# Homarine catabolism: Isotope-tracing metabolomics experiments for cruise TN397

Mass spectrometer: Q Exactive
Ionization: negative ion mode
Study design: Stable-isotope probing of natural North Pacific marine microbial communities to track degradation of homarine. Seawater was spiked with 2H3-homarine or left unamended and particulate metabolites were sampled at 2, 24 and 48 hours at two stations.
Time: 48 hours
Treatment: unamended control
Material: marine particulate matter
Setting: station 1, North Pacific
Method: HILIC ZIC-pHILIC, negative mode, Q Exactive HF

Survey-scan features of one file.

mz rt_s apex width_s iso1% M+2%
103.0389 1138 4.3e4 28 - -
172.0066 1138 4.1e4 20 - -
73.0157 1139 1.0e5 11 - -
61.0015 1141 2.7e5 4 - -
93.0191 1141 4.2e4 4 - -
61.0042 1142 7.5e4 28 - -
102.9875 1143 4.5e4 102 - -
61.0430 1144 5.9e4 6 - -
171.1383 1144 5.0e4 52 - -
122.0348 1145 2.5e5 8 - -
100.0028 1147 6.3e4 29 - -
113.0233 1147 4.5e4 14 - -
61.0269 1149 8.0e4 25 - -
61.0367 1149 6.6e4 10 - -
61.0166 1150 4.8e5 12 - -
76.9868 1151 2.5e5 6 - -
213.0735 1151 8.6e4 10 - -
193.0727 1151 4.8e4 13 - -
82.9598 1151 4.5e4 62 - -
133.9841 1152 1.4e5 43 - -
61.0012 1154 2.9e5 6 - -
272.9243 1154 4.3e4 23 - -
115.0290 1155 6.9e4 17 - -
90.0086 1156 2.4e5 8 - -
205.0727 1156 5.2e4 18 - -
66.0085 1157 2.8e5 12 - -
112.0141 1157 4.2e4 11 - -
61.0361 1158 8.1e4 8 - -
211.9118 1158 4.5e4 10 - -
122.0349 1159 3.6e5 7 - -
108.0192 1159 1.8e5 11 - -
179.0567 1159 4.1e4 18 - -
93.0446 1159 4.1e4 7 - -
228.0887 1162 4.6e4 16 - -
122.0348 1163 3.7e5 3 - -
165.0774 1163 5.5e4 11 - -
142.0400 1163 4.9e4 8 - -
200.0938 1163 4.3e4 12 - -
76.9868 1164 2.8e5 4 - -
156.9422 1166 5.7e4 122 - -
207.9529 1168 4.4e4 46 - -
107.0370 1168 4.8e4 17 - -
61.0269 1173 8.5e4 21 - -
61.0174 1175 5.2e5 17 - -
108.0386 1175 5.1e4 31 - -
122.0349 1176 4.1e5 5 - -
76.0028 1176 1.2e5 10 - -
136.0507 1182 4.7e5 6 - -
122.0349 1182 4.7e5 6 - -
131.0353 1182 3.9e5 14 - -
163.0617 1182 3.6e5 7 - -
90.0086 1182 3.4e5 6 - -
66.0085 1182 3.4e5 6 - -
76.9868 1182 3.1e5 4 - -
107.0239 1182 2.9e5 7 - -
150.0664 1182 2.5e5 7 - -
108.0192 1182 2.5e5 6 - -
121.0397 1182 2.1e5 7 - -
157.0511 1182 2.0e5 7 - -
175.0618 1182 1.9e5 7 - -
147.0667 1182 1.8e5 15 - -
116.0243 1182 1.6e5 5 - -
146.0350 1182 1.4e5 4 - -
186.0779 1182 1.3e5 20 - -
160.0508 1182 1.2e5 13 - -
172.0621 1182 1.0e5 15 - -
166.0614 1182 1.0e5 12 - -
164.0457 1182 9.2e4 12 - -
135.0666 1182 8.3e4 13 - -
100.0029 1182 8.1e4 63 - -
165.0773 1182 7.9e4 9 - -
94.0035 1182 7.5e4 21 - -
137.0459 1182 7.2e4 25 - -
79.0290 1182 6.8e4 15 - -
158.0464 1182 6.6e4 26 - -
133.0590 1182 6.6e4 17 - -
201.0776 1182 6.5e4 18 - -
161.0824 1182 5.9e4 9 - -
151.0616 1182 5.6e4 6 - -
142.0401 1182 5.3e4 7 - -
97.0032 1182 5.3e4 10 - -
151.0504 1182 5.1e4 23 - -
95.0603 1182 4.8e4 25 - -
112.0141 1182 4.7e4 42 - -
132.0193 1182 4.5e4 9 - -
159.0300 1182 4.3e4 32 - -
222.9296 1183 5.3e4 39 - -
183.0669 1183 5.2e4 12 - -
210.0782 1185 4.5e4 12 - -
61.0367 1186 7.0e4 15 - -
135.9441 1187 3.2e5 151 - -
161.0460 1188 1.2e5 14 - -
126.0299 1189 5.6e4 4 - -
137.9396 1190 1.4e5 106 - -
61.0042 1190 7.5e4 27 - -
178.0615 1190 7.0e4 28 - -
147.0303 1190 6.8e4 11 - -
150.0300 1190 5.9e4 38 - -
188.0573 1190 5.3e4 25 - -
107.0370 1190 5.3e4 16 - -
96.0444 1190 5.0e4 11 - -
174.0666 1191 5.5e4 41 - -
108.0385 1191 5.2e4 25 - -
185.0826 1191 4.8e4 12 - -
191.0569 1191 4.4e4 19 - -
89.0133 1193 1.4e5 20 - -
156.0558 1193 6.6e4 13 - -
174.0777 1193 4.8e4 6 - -
161.0825 1193 4.7e4 6 - -
173.1037 1194 1.1e5 19 - -
61.0173 1195 3.8e5 8 - -
133.9841 1196 1.8e5 79 - -
136.9390 1197 9.4e4 13 - -
76.9868 1198 4.8e5 11 - -
134.0350 1198 4.3e5 6 - -
66.0085 1198 3.9e5 7 - -
110.0349 1198 3.6e5 6 - -
93.0082 1198 3.3e5 8 - -
107.0433 1198 2.9e5 10 - -
159.0668 1198 2.4e5 6 - -
65.9973 1198 2.2e5 7 - -
125.0346 1198 2.0e5 7 - -
76.0028 1198 1.3e5 7 - -
152.0457 1198 1.3e5 11 - -
84.0192 1198 1.2e5 7 - -
98.0348 1198 1.2e5 10 - -
166.0614 1198 1.1e5 7 - -
151.0616 1198 6.4e4 6 - -
151.0505 1198 5.8e4 9 - -
132.0193 1198 5.0e4 18 - -
147.0303 1198 4.9e4 9 - -
109.9409 1198 4.6e4 53 - -
135.0190 1198 4.4e4 13 - -
213.0736 1199 8.7e4 11 - -
104.0242 1199 8.1e4 8 - -
154.0612 1199 6.8e4 6 - -
193.0726 1199 5.1e4 32 - -
272.9242 1199 4.5e4 13 - -
164.0821 1200 4.3e4 11 - -
61.0010 1202 3.5e5 14 - -
99.0439 1202 4.1e4 8 - -
143.1068 1205 1.3e5 12 - -
61.0367 1209 6.3e4 21 - -
227.0575 1209 4.7e4 7 - -
61.1153 1210 2.3e5 38 - -
61.0174 1211 5.0e5 8 - -
164.0821 1212 5.0e4 5 - -
211.9119 1212 4.4e4 16 - -
76.9868 1214 3.4e5 7 - -
207.9528 1215 6.5e4 28 - -
214.0806 1216 9.7e4 93 - -
113.0233 1216 4.3e4 8 - -
151.0393 1216 4.2e4 7 - -
95.0239 1218 5.0e5 11 - -
107.0239 1218 4.7e5 4 - -
110.0349 1218 4.6e5 8 - -
163.0617 1218 4.5e5 8 - -
97.0396 1218 3.9e5 19 - -
111.0553 1218 3.5e5 10 - -
150.0664 1218 3.4e5 8 - -
65.9973 1218 3.4e5 7 - -
98.0236 1218 3.3e5 23 - -
108.0192 1218 3.1e5 8 - -
99.0188 1218 2.7e5 25 - -
125.0346 1218 2.5e5 4 - -
111.0189 1218 2.3e5 8 - -
69.0082 1218 2.2e5 14 - -
147.0667 1218 2.0e5 5 - -
161.0461 1218 1.7e5 9 - -
84.0191 1218 1.7e5 14 - -
138.0663 1218 1.6e5 18 - -
67.0289 1218 1.6e5 11 - -
177.0775 1218 1.5e5 11 - -
96.0080 1218 1.5e5 10 - -
76.0028 1218 1.5e5 9 - -
98.0348 1218 1.4e5 9 - -
104.0243 1218 1.4e5 10 - -
94.0035 1218 1.4e5 12 - -
139.0503 1218 1.3e5 8 - -
137.0458 1218 1.2e5 6 - -
114.0186 1218 1.2e5 25 - -
152.0457 1218 1.2e5 10 - -
166.0613 1218 1.2e5 5 - -
120.0192 1218 1.1e5 19 - -
190.0729 1218 1.1e5 16 - -
138.0300 1218 1.0e5 20 - -
112.0393 1218 1.0e5 13 - -
173.0825 1218 9.0e4 8 - -
79.0289 1218 7.8e4 20 - -
188.0573 1218 7.7e4 7 - -
126.0298 1218 7.1e4 15 - -
94.0399 1218 6.5e4 15 - -
61.0084 1218 6.5e4 13 - -
85.0031 1218 5.0e4 10 - -
141.0295 1218 4.9e4 11 - -
76.9902 1219 4.0e5 91 - -
85.0396 1219 5.0e4 18 - -
256.9465 1220 5.8e4 95 - -
80.9156 1221 1.7e5 4 - -
78.9176 1221 1.2e5 5 - -
216.0889 1221 7.6e4 21 - -
147.0303 1221 7.5e4 17 - -
184.0622 1221 7.0e4 10 - -
125.0710 1221 4.5e4 8 - -
93.0190 1221 4.1e4 18 - -
130.0400 1222 5.1e5 4 - -
118.0399 1222 4.7e5 5 - -
133.0509 1222 4.3e5 5 - -
123.0553 1222 4.1e5 8 - -
93.0082 1222 4.0e5 8 - -
159.0668 1222 3.3e5 4 - -
121.0396 1222 3.2e5 8 - -
157.0511 1222 3.1e5 8 - -
175.0618 1222 2.8e5 4 - -
171.0668 1222 2.8e5 8 - -
89.0133 1222 2.5e5 4 - -
116.0242 1222 2.4e5 4 - -
137.0347 1222 2.1e5 10 - -
119.0240 1222 2.1e5 5 - -
189.0775 1222 2.0e5 5 - -
160.0508 1222 1.9e5 4 - -
186.0779 1222 1.8e5 5 - -
140.0456 1222 1.7e5 6 - -
133.0397 1222 1.6e5 5 - -
187.0619 1222 1.6e5 9 - -
144.0558 1222 1.5e5 5 - -
172.0621 1222 1.5e5 17 - -
108.0556 1222 1.4e5 5 - -
123.0189 1222 1.4e5 5 - -
164.0457 1222 1.4e5 18 - -
146.0351 1222 1.3e5 9 - -
198.0780 1222 1.3e5 7 - -
173.0461 1222 1.3e5 4 - -
150.0300 1222 1.2e5 5 - -
202.0730 1222 1.2e5 8 - -
119.0604 1222 1.1e5 8 - -
134.0714 1222 1.1e5 18 - -
127.0502 1222 1.1e5 18 - -
161.0824 1222 1.1e5 5 - -
135.0302 1222 1.0e5 18 - -
110.0236 1222 8.8e4 12 - -
160.0620 1222 8.3e4 10 - -
151.0505 1222 8.2e4 9 - -
201.0778 1222 8.1e4 10 - -
84.0272 1222 7.8e4 17 - -
61.0271 1222 7.7e4 21 - -
193.0726 1222 7.4e4 19 - -
185.0825 1222 7.3e4 7 - -
154.0614 1222 6.8e4 15 - -
228.0888 1222 6.5e4 9 - -
73.0157 1222 6.1e4 38 - -
95.0603 1222 5.4e4 23 - -
93.0195 1222 5.3e4 15 - -
165.0406 1222 5.3e4 22 - -
174.0779 1222 4.9e4 15 - -
112.0142 1224 6.1e4 13 - -
157.0113 1224 5.9e4 35 - -
82.9598 1224 5.2e4 128 - -
115.0138 1224 5.1e4 23 - -
143.0704 1225 4.4e4 40 - -
210.0591 1226 1.0e5 29 - -
61.0359 1226 1.0e5 33 - -
66.0085 1229 4.9e5 4 - -
122.0348 1229 4.4e5 7 - -
107.0239 1229 3.3e5 4 - -
108.0192 1229 3.0e5 4 - -
76.9868 1229 2.9e5 4 - -
113.0345 1229 1.4e5 20 - -
72.9919 1229 7.1e4 22 - -
68.0242 1229 5.4e4 28 - -
135.0666 1229 5.1e4 8 - -
158.0463 1229 4.8e4 8 - -
61.0270 1230 9.3e4 12 - -
115.0502 1230 4.2e4 16 - -
133.0590 1232 4.6e4 14 - -
117.0448 1232 4.2e4 7 - -
172.9761 1236 7.1e4 44 - -
92.9588 1237 5.0e4 71 - -
227.0575 1237 4.4e4 14 - -
102.0549 1238 5.4e4 55 - -
166.0615 1239 6.2e4 7 - -
172.0066 1239 4.4e4 18 - -
61.1153 1240 2.0e5 32 - -
61.0269 1240 8.3e4 17 - -
211.9114 1243 5.6e4 7 - -
212.2355 1243 5.0e4 7 - -
213.0736 1244 8.8e4 11 - -
61.0013 1245 2.0e5 5 - -
108.0192 1245 1.5e5 8 - -
98.0348 1245 5.6e4 12 - -
104.0242 1245 5.0e4 13 - -
91.0290 1249 4.9e5 9 7 -
98.9657 1251 5.0e5 12 - -
214.0805 1251 7.8e4 46 - -
61.9695 1251 4.6e4 17 - -
121.0285 1252 2.1e5 168 - -
61.0271 1252 6.3e4 26 - -
61.0174 1253 5.0e5 7 - -
61.0037 1253 7.3e4 9 - -
133.0397 1254 6.4e4 10 - -
122.0345 1261 2.7e5 4 - -
78.9177 1261 1.3e5 7 - -
84.0192 1261 8.9e4 8 - -
160.0508 1261 5.8e4 35 - -
213.0735 1263 7.3e4 12 - -
61.0016 1264 2.0e5 7 - -
143.1068 1265 1.4e5 80 - -
272.9244 1265 4.2e4 7 - -
132.0557 1267 5.5e5 10 7 -
148.0507 1267 3.7e5 4 - -
145.0510 1267 3.7e5 7 - -
136.0506 1267 3.3e5 13 - -
122.0349 1267 3.1e5 4 - -
163.0617 1267 2.9e5 4 - -
105.0447 1267 2.7e5 14 - -
120.0556 1267 2.7e5 16 - -
131.0353 1267 2.6e5 5 - -
134.0350 1267 2.5e5 13 - -
121.0509 1267 2.4e5 5 - -
130.0400 1267 2.2e5 7 - -
93.0082 1267 2.1e5 9 - -
110.0349 1267 2.0e5 18 - -
90.0086 1267 2.0e5 16 - -
133.0509 1267 1.9e5 15 - -
118.0400 1267 1.9e5 9 - -
150.0664 1267 1.8e5 17 - -
108.0192 1267 1.7e5 7 - -
171.0668 1267 1.6e5 4 - -
121.0397 1267 1.5e5 4 - -
159.0668 1267 1.4e5 4 - -
162.0666 1267 1.3e5 5 - -
147.0667 1267 1.2e5 5 - -
111.0189 1267 1.1e5 17 - -
149.0460 1267 1.1e5 16 - -
177.0776 1267 1.1e5 10 - -
116.0243 1267 9.9e4 7 - -
89.0133 1267 9.1e4 13 - -
152.0457 1267 8.4e4 9 - -
172.0622 1267 8.1e4 9 - -
133.0397 1267 8.0e4 15 - -
146.0714 1267 7.1e4 12 - -
119.0240 1267 7.1e4 7 - -
173.0824 1267 6.9e4 14 - -
161.0460 1267 6.2e4 24 - -
202.0731 1267 6.1e4 9 - -
120.0192 1267 5.9e4 12 - -
108.0556 1267 5.8e4 7 - -
138.0300 1267 5.7e4 11 - -
123.0189 1267 5.4e4 17 - -
166.0615 1267 4.9e4 17 - -
142.0400 1267 4.2e4 7 - -
61.0054 1268 6.0e4 12 - -
175.0618 1268 1.3e5 12 - -
189.0777 1268 9.6e4 8 - -
98.0348 1268 5.2e4 11 - -
92.0242 1270 4.7e5 13 - -
82.0286 1270 3.6e5 7 - -
81.0446 1270 2.9e5 17 - -
122.0348 1270 2.8e5 5 - -
66.0085 1270 2.6e5 18 - -
107.0240 1270 2.1e5 5 - -
76.9868 1270 1.9e5 5 - -
65.9974 1270 1.5e5 17 - -
67.0289 1270 1.2e5 9 - -
140.0456 1270 8.2e4 13 - -
76.0028 1270 7.6e4 8 - -
127.0502 1270 7.2e4 11 - -
135.0554 1270 5.8e4 11 - -
156.9423 1273 5.2e4 28 - -
99.0076 1273 4.1e4 55 - -
143.0704 1274 4.1e4 51 - -
61.0359 1276 7.1e4 26 - -
187.0620 1281 5.2e4 7 - -
161.0460 1281 5.1e4 9 - -
61.0166 1282 4.9e5 8 - -
76.9902 1282 3.7e5 4 - -
145.0511 1282 1.9e5 9 - -
105.0447 1282 1.6e5 7 - -
122.0349 1282 1.5e5 8 - -
130.0400 1282 1.4e5 6 - -
175.0618 1282 8.3e4 5 - -
157.0111 1282 5.9e4 14 - -
116.0243 1282 5.8e4 7 - -
146.0351 1282 4.7e4 7 - -
61.0086 1283 7.5e4 67 - -
61.0270 1283 6.7e4 16 - -
61.0430 1285 4.1e4 5 - -
115.0389 1286 1.4e5 29 - -
65.0133 1287 5.0e5 4 - -
66.0085 1287 2.0e5 5 - -
122.0348 1287 1.8e5 3 - -
69.0082 1287 1.1e5 4 - -
65.9973 1287 1.0e5 3 - -
152.0457 1287 5.9e4 25 - -
61.0087 1289 9.4e4 14 - -
61.0173 1290 2.9e5 8 - -
115.0138 1295 4.2e4 20 - -
61.0269 1297 6.9e4 22 - -
144.0558 1297 4.7e4 6 - -
84.0272 1297 4.1e4 10 - -
